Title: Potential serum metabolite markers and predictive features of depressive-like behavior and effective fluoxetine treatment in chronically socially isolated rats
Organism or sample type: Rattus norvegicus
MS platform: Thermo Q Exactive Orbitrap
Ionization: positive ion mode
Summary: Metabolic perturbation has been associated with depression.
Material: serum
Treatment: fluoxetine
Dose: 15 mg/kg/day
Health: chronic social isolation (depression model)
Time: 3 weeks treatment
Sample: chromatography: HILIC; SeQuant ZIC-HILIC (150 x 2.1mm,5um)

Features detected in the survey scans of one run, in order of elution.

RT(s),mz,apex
333,208.0640,1.1e5
333,242.0323,9.2e4
333,145.0494,8.8e4
333,511.1278,5.5e4
333,154.0609,4.9e4
333,306.0998,3.8e4
333,293.1126,3.7e4
333,262.1029,3.7e4
333,201.1676,3.6e4
333,394.1701,3.1e4
333,83.0812,2.9e4
333,628.5362,2.4e4
336,585.2698,5.2e5
336,202.0530,1.2e5
336,206.0843,6.7e4
336,294.1269,6.1e4
336,182.0480,5.5e4
336,476.3726,4.6e4
336,184.0367,4.2e4
336,256.1094,3.2e4
336,482.4195,2.9e4
336,61.0413,2.1e4
336,479.2198,1.5e4
339,162.0548,8.0e5
339,233.1128,6.6e5
339,454.3884,3.8e5
339,98.0599,3.1e5
339,170.1173,1.7e5
339,456.4042,1.4e5
339,126.0218,9.3e4
339,240.1955,7.1e4
339,538.2795,5.4e4
339,263.9932,5.4e4
339,677.3445,4.7e4
339,263.0871,4.7e4
339,556.3294,3.9e4
339,604.2739,3.8e4
339,144.0442,3.5e4
339,178.1223,3.3e4
339,206.0601,3.2e4
339,280.0480,2.9e4
339,159.1238,2.5e4
343,452.3725,4.2e5
343,123.0915,2.5e5
343,480.2768,1.7e5
343,450.3583,1.4e5
343,498.2874,1.0e5
343,177.1383,7.7e4
343,446.3248,6.0e4
343,111.0916,5.4e4
343,440.3724,4.7e4
343,226.1798,4.6e4
343,207.1126,2.5e4
343,175.0711,2.4e4
343,332.1126,2.2e4
346,163.0863,6.4e5
346,146.0598,1.3e5
346,809.4448,9.7e4
346,137.0456,8.2e4
346,426.3869,7.9e4
346,134.0268,5.5e4
346,462.2664,2.8e4
346,157.0792,2.6e4
350,210.0757,1.2e6
350,533.3245,8.9e5
350,182.1537,8.7e5
350,338.1654,8.1e5
350,191.0772,7.6e5
350,200.1642,2.8e5
350,213.0591,2.7e5
350,310.1294,2.3e5
350,516.2982,2.1e5
350,445.2872,1.8e5
350,208.0965,1.6e5
350,148.0715,7.8e4
350,843.4281,7.4e4
350,162.0911,6.8e4
350,83.0394,6.1e4
350,131.0451,4.2e4
350,292.1189,3.5e4
353,102.0660,6.8e5
353,127.0500,6.0e5
353,414.3568,4.2e5
353,422.3254,3.4e5
353,412.3412,1.7e5
353,350.1200,1.6e5
353,85.0276,8.2e4
353,144.0806,6.6e4
353,337.1620,5.8e4
353,121.0840,4.7e4
353,139.1227,3.3e4
353,420.3092,3.1e4
353,105.9533,3.0e4
353,92.0368,2.7e4
353,224.1280,2.3e4
353,112.0755,2.0e4
353,83.0437,1.9e4
353,230.2113,1.8e4
353,103.0541,1.6e4
356,396.3099,6.3e5
